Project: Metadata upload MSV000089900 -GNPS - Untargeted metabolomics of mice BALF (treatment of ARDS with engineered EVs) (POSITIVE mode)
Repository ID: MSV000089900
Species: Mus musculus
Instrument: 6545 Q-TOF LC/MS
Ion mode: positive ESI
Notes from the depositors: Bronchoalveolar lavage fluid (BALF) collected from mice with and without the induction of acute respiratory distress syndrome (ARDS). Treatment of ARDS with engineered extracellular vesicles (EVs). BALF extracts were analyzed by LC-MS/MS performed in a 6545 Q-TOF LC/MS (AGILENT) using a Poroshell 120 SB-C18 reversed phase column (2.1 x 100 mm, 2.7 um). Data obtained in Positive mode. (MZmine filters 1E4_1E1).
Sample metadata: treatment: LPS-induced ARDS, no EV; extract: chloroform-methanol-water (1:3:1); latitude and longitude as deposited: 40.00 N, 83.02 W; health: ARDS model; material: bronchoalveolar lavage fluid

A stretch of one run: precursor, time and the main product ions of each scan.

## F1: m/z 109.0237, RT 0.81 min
mass/charge|Height
60.986|7
77.016|5
79.010|3
80.991|28
84.956|2
89.017|2
90.958|8
90.978|14
90.995|2
91.024|9
107.010|16
109.023|100

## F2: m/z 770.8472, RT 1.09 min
mass/charge|Height
90.976|14
158.963|15
199.946|2
226.950|100
227.953|3
294.939|5
362.924|55
430.911|27
498.896|11
499.903|2
566.883|8

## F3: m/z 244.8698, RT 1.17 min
mass/charge|Height
186.909|25
220.875|3
244.867|100

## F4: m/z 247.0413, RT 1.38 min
mass/charge|Height
82.944|11
104.107|100
186.912|3
187.059|15
187.100|5
247.041|12

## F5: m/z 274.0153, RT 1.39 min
mass/charge|Height
96.920|8
98.980|9
112.037|6
136.162|1
144.102|14
154.028|1
154.057|45
156.057|4
164.925|2
238.859|40
238.916|1
238.950|1
256.083|6
274.016|100

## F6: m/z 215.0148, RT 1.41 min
mass/charge|Height
80.946|18
84.045|33
98.918|12
180.054|50
197.027|2
215.012|100

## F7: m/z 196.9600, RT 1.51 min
mass/charge|Height
80.947|100
80.973|7
98.983|58
178.914|4
196.960|44

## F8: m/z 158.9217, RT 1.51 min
mass/charge|Height
55.014|3
61.038|27
102.943|2
116.044|5
158.921|100

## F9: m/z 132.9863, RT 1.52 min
mass/charge|Height
56.940|2
61.001|3
88.968|2
90.056|4
90.073|1
114.987|9
132.987|100

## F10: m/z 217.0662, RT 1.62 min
mass/charge|Height
80.946|45
98.917|29
99.101|7
125.169|5
166.899|22
171.044|16
174.936|17
182.918|2
217.068|100

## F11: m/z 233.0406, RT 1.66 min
mass/charge|Height
80.946|24
82.945|59
84.959|8
98.984|100
152.943|24
170.080|40
173.130|50
178.902|21
188.109|43
204.962|20

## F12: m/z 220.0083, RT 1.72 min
mass/charge|Height
56.049|41
56.077|3
80.948|26
81.069|19
119.087|46
162.049|100
163.206|5
176.115|29
